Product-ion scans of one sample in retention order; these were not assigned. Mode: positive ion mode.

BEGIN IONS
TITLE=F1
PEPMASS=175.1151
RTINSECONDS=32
84.0712 16
97.0689 5
98.0515 17
112.0795 10
113.0822 4
116.0634 55
117.0653 5
130.0911 100
131.0932 13
158.0871 20
175.1142 22
END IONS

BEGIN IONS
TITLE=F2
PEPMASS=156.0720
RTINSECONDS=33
81.0354 14
82.0427 19
83.0513 54
93.0364 38
94.0384 4
95.0519 8
110.0639 100
111.0665 10
END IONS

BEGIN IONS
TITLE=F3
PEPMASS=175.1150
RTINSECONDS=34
84.0713 4
88.0668 9
97.0673 7
98.0521 11
112.0793 15
113.0632 11
114.0478 3
116.0637 57
130.0913 100
131.0936 4
141.0598 4
158.0873 15
175.1150 24
END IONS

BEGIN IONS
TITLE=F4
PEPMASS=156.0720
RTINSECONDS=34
81.0351 13
82.0433 17
83.0512 44
93.0365 39
95.0523 7
110.0638 100
111.0659 7
END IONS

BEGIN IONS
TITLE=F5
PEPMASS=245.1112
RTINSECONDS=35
95.0159 8
110.0532 4
112.0433 100
113.0460 6
118.0788 5
136.0566 3
137.0653 25
138.0499 3
138.0705 4
149.0654 3
150.0734 17
151.0804 6
153.0612 4
155.0765 5
163.0815 5
166.0686 4
168.0843 4
183.0725 5
184.0802 19
185.0874 5
186.0961 74
187.0994 7
199.0676 3
199.1042 5
209.0894 9
230.0870 22
245.1109 35
END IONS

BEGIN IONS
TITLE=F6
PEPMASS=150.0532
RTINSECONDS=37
84.0350 100
85.0197 6
85.0392 4
85.0744 10
87.0171 10
102.0475 15
104.0456 10
104.9924 3
110.0287 4
133.0264 14
135.0237 7
END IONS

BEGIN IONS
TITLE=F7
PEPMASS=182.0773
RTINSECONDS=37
77.0288 4
91.0454 100
92.0487 9
95.0408 45
103.0461 4
107.0415 20
109.0581 3
118.0579 7
119.0422 58
120.0464 4
123.0373 48
136.0700 57
137.0732 6
147.0390 6
END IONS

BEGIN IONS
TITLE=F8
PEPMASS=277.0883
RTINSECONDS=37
84.0349 27
84.0722 11
102.0475 9
104.0448 16
104.0987 7
112.9961 4
116.0630 4
128.0623 5
130.0429 27
130.0795 8
131.0453 4
133.0261 35
138.0481 4
144.0609 4
147.1066 4
148.0546 16
150.0515 22
151.0569 4
160.0908 22
168.0616 9
172.0814 3
184.0086 6
184.0779 4
195.1075 3
240.0374 4
277.0874 100
END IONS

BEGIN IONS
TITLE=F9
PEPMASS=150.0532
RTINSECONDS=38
84.0355 100
84.0706 12
85.0009 7
85.0187 7
85.0393 14
85.0742 13
86.9832 5
87.0173 44
90.0290 6
100.0144 4
102.0471 28
104.0450 16
104.9927 9
110.0276 7
133.0249 34
135.0240 26
END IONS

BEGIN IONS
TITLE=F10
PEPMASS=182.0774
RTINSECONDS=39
91.0456 100
92.0489 7
95.0406 42
103.0462 4
107.0415 20
109.0574 4
118.0581 8
119.0422 63
120.0456 5
123.0376 44
136.0697 56
137.0730 6
147.0381 7
END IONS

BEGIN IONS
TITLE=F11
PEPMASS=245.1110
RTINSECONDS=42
95.0153 4
112.0432 100
113.0447 5
137.0649 12
138.0485 5
150.0729 4
155.0754 4
166.0720 4
184.0811 8
186.0958 26
230.0880 10
245.1109 17
END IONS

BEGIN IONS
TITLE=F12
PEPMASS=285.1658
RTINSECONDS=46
84.0358 13
84.0720 4
93.0361 3
110.0624 10
112.0447 6
115.0797 10
120.0046 4
130.0423 3
136.0688 6
137.0410 4
138.0860 7
139.0448 18
140.0424 3
151.0477 3
152.0510 6
155.0736 3
156.0731 5
162.0211 3
167.0877 4
168.9886 4
181.0591 3
181.0941 100
182.0972 9
186.9956 5
190.9855 4
208.1058 11
209.0895 89
210.0947 10
215.0938 4
225.1310 3
226.1133 6
251.1129 20
268.1372 6
285.1671 17
END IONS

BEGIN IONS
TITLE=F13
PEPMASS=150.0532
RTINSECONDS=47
74.9792 3
76.9958 6
84.0351 44
84.0711 5
85.0020 15
85.0196 22
85.0772 4
86.9825 5
87.0175 97
88.0216 7
90.0293 7
91.0126 7
95.0173 4
102.0474 52
104.0449 50
104.9931 14
105.0264 3
106.0327 4
109.0430 10
133.0252 100
134.0285 4
135.0249 3
END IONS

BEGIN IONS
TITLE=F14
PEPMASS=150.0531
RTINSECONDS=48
74.9805 4
75.0158 4
84.0354 49
84.0714 10
85.0015 22
85.0183 15
85.0373 3
85.0736 8
86.9837 5
87.0173 100
88.0209 6
89.0141 5
102.0470 56
104.0446 61
104.9924 14
105.0310 3
105.0500 3
110.0275 5
128.0137 4
133.0254 96
134.0274 4
135.0225 6
150.0531 3
END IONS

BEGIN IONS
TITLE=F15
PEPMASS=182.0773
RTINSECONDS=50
77.0287 5
91.0455 100
92.0488 7
95.0406 41
103.0463 3
107.0415 19
109.0570 4
118.0579 6
119.0423 53
120.0460 5
123.0374 38
136.0697 48
137.0730 4
147.0388 6
END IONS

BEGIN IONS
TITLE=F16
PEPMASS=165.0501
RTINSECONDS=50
77.0286 22
91.0455 42
94.0327 6
95.0406 100
96.0446 6
103.0462 6
105.0365 10
119.0422 40
120.0480 7
123.0373 41
124.0411 3
END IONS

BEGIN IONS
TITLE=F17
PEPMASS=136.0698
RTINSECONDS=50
82.0302 4
91.0456 100
92.0484 9
94.0324 7
107.0417 50
108.0449 6
110.0274 14
117.0494 6
119.0288 18
END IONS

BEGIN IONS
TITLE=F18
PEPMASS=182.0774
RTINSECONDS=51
77.0288 4
91.0456 100
92.0489 7
95.0408 40
107.0416 19
109.0572 4
118.0581 6
119.0424 51
120.0461 5
123.0375 38
136.0698 46
137.0730 4
147.0385 5
END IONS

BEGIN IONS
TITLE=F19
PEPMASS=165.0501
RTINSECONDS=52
77.0289 24
81.0232 4
91.0455 44
92.0492 4
94.0330 4
95.0407 100
96.0441 6
103.0461 7
105.0375 9
109.0574 4
119.0419 38
120.0482 6
123.0375 38
147.0397 4
END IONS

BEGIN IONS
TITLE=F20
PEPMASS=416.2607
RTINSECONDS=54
86.0869 9
130.0815 5
132.0963 12
137.0407 7
147.1056 4
152.0516 35
154.0665 5
170.0421 3
172.0776 12
188.0558 4
190.0872 5
206.0664 3
207.1182 3
224.0786 6
239.1563 7
257.1700 8
258.1530 5
267.1524 5
275.1781 16
276.1816 8
285.1641 46
286.1656 14
287.1636 6
301.1421 5
303.1753 100
304.1781 27
305.1748 11
319.1526 12
321.1865 27
322.1881 7
337.1624 7
END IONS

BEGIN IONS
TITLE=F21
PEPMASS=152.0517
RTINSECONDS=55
86.9842 3
110.0277 31
128.0386 8
134.0395 6
135.0242 100
136.0081 5
152.0513 29
END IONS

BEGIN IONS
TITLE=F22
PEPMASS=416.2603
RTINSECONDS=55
84.0719 3
86.0870 9
130.0803 6
132.0961 9
137.0397 20
147.1075 9
152.0515 100
153.0517 7
172.0779 7
224.0780 5
257.1718 4
275.1810 10
276.1788 4
284.0998 4
285.1643 30
286.1645 9
287.1653 5
301.1420 3
303.1757 63
304.1776 16
305.1739 6
319.1533 6
321.1868 17
322.1895 4
337.1677 4
END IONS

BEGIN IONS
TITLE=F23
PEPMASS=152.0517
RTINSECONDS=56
80.0159 4
82.0299 4
107.0285 6
110.0275 32
128.0394 4
134.0397 4
135.0241 100
136.0260 8
152.0523 31
END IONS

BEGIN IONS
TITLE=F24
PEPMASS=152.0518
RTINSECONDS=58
80.0147 5
92.9991 4
107.0280 9
110.0271 31
134.0399 3
135.0243 100
136.0262 9
152.0518 22
END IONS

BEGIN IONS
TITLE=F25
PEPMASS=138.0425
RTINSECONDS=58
82.0310 20
92.0162 4
94.0315 18
110.0275 100
111.0292 5
119.0282 84
120.0143 4
120.0292 5
136.0568 4
138.0417 8
END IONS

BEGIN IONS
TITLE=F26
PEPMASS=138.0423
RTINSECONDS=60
82.0309 12
92.0154 11
94.0315 18
110.0274 69
111.0303 5
119.0283 100
120.0142 4
120.0301 8
136.0558 12
138.0405 5
END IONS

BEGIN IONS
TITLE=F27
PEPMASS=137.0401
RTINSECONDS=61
82.0310 11
92.0154 16
94.0314 13
110.0272 55
111.0300 4
119.0284 100
120.0141 4
120.0281 7
137.0398 85
END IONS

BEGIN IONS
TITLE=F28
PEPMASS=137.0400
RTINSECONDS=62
82.0301 11
92.0159 21
94.0308 16
109.0310 5
110.0274 51
111.0291 4
119.0282 100
120.0132 6
120.0311 9
137.0399 89
END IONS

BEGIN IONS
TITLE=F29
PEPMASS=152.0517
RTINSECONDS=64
80.0149 4
82.0306 3
92.9997 4
107.0271 5
110.0274 36
128.0387 6
134.0397 5
135.0241 100
136.0262 8
152.0519 22
END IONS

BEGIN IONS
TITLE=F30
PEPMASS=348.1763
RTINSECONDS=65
81.0230 5
84.0357 8
86.0883 20
102.0472 14
106.0399 4
110.0627 6
112.9936 3
118.0788 3
119.0286 3
120.0557 3
129.0949 3
130.0449 4
136.0556 100
137.0423 4
137.0565 5
140.0678 4
142.1163 5
152.0533 7
159.0743 3
185.0525 8
197.1263 3
199.0653 3
201.1210 9
203.0643 5
215.1351 7
217.0783 8
231.0953 6
END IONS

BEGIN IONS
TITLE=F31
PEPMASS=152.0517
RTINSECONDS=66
80.0148 4
82.0306 3
107.0276 7
109.0435 4
110.0274 36
128.0387 5
134.0399 6
135.0243 100
136.0260 6
152.0512 23
END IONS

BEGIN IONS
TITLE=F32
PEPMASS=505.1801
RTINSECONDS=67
117.0478 4
136.0562 44
137.0400 100
138.0421 6
252.1071 15
END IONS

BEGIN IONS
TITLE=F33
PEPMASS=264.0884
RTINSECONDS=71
97.0565 10
100.9968 3
110.0275 4
115.0146 10
125.0544 4
129.0305 4
135.0245 24
152.0515 100
153.0352 11
157.0272 5
175.0372 5
END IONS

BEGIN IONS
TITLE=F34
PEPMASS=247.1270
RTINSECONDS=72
84.0351 100
84.0713 5
85.0403 5
118.0791 8
129.0962 4
130.0436 14
137.1019 4
138.0854 8
156.0972 22
157.0990 3
184.0928 76
185.0941 6
230.1009 13
END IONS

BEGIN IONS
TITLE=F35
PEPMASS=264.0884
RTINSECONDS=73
84.0727 5
97.0561 13
109.0433 3
110.0270 9
110.0633 5
115.0143 12
125.0538 4
129.0301 4
129.0941 5
135.0251 26
136.0708 4
152.0518 100
153.0362 9
157.0276 11
175.0372 6
END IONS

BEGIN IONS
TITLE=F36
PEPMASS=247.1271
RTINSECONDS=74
84.0352 100
84.0716 10
85.0375 6
86.0864 4
102.0466 4
110.0633 4
118.0800 10
130.0439 19
137.1006 4
138.0841 5
156.0719 3
156.0973 13
184.0930 66
185.0957 5
230.0997 9
END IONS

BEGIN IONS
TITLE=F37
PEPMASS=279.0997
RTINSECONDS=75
84.0350 84
84.0712 9
85.0202 5
85.0370 4
87.0176 16
102.0473 11
104.0452 60
110.0631 9
114.0504 5
120.0733 7
122.0529 8
129.0965 7
130.0443 12
131.0116 7
132.0059 4
133.0261 100
136.0705 6
139.0792 3
140.0653 4
149.0172 3
150.0529 20
155.0762 5
156.0715 8
167.0781 11
168.0608 40
170.0577 5
193.9231 4
216.0672 12
234.0759 3
262.0707 3
END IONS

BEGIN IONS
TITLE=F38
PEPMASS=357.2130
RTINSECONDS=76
84.0715 37
85.0741 4
101.0979 4
110.0643 6
114.0493 3
116.0639 9
129.0961 100
130.0988 4
147.0695 4
147.1074 7
187.1040 11
187.1394 4
244.1643 6
260.1515 4
357.2093 4
END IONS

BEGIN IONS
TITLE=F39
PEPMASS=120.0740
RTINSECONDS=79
77.0284 40
91.0457 57
92.0485 5
95.0402 10
102.0380 7
103.0464 100
104.0494 15
105.0367 9
117.0496 3
118.0583 12
120.0738 24
END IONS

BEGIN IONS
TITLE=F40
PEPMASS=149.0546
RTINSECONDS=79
77.0283 20
78.0345 4
79.0446 22
91.0456 22
93.0613 5
95.0401 8
103.0460 100
104.0484 5
105.0365 8
120.0732 3
END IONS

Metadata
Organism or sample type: Kyphosus vaigiensis
Acquired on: maXis
Preparation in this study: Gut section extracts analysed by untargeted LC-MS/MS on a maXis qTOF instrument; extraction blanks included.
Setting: farmed
Treatment: mixed Sargassum and Gracilaria diet
Material: gut (foregut or midgut)
Data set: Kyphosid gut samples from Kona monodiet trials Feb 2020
